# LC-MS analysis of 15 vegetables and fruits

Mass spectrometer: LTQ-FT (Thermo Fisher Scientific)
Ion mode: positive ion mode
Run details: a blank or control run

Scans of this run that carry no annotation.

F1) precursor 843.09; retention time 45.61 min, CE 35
strong (>30%): 768.58 782.53 798.12 825.46 827.89
medium (5-30%): 780.46 784.71 824.30

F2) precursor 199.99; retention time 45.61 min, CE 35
strong (>30%): 158.90
medium (5-30%): 181.93
weak (<5%): 83.95

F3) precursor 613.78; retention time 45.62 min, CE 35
strong (>30%): 271.71 306.34 307.36 308.99 323.25 452.17 511.60 520.99 556.47 567.02 577.26 597.37 613.53
medium (5-30%): 309.76

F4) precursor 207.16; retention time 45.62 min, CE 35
strong (>30%): 133.03 145.03 151.01
medium (5-30%): 88.78 166.03 178.87 189.09
weak (<5%): 160.96 165.14

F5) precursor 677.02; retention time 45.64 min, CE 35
strong (>30%): 542.85 580.86 613.50 627.70 631.89 656.95
medium (5-30%): 243.11 346.23 549.09 550.02 558.25 573.81 641.19 658.80

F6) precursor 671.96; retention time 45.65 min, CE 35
strong (>30%): 397.12 398.95 455.16 513.06 564.95 608.30 640.38 643.48 653.90 655.19
medium (5-30%): 414.89 545.91 618.48 645.00

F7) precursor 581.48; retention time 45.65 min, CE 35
strong (>30%): 412.38 429.99 469.07 562.44 563.13 564.01
medium (5-30%): 313.82 423.57 444.37 518.16 529.10 535.12 553.09 560.75

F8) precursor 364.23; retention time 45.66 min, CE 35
strong (>30%): 223.02 241.00 300.82 319.07 332.86 345.68 347.15
medium (5-30%): 169.12 240.33 283.10 320.89 323.17 334.99 346.40

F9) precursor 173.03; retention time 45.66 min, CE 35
strong (>30%): 131.79
medium (5-30%): 76.86 94.84 154.98

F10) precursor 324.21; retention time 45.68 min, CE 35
strong (>30%): 268.12

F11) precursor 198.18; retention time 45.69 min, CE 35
strong (>30%): 68.83 80.81 82.89 92.92 94.91 96.84 106.98 111.00 113.97 120.98
medium (5-30%): 85.84 99.92 108.90 127.95

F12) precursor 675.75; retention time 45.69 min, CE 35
strong (>30%): 575.60 658.00
medium (5-30%): 336.42 337.68 392.31 591.82 604.31 616.61 629.52 632.53 654.47 657.08 663.26 676.02
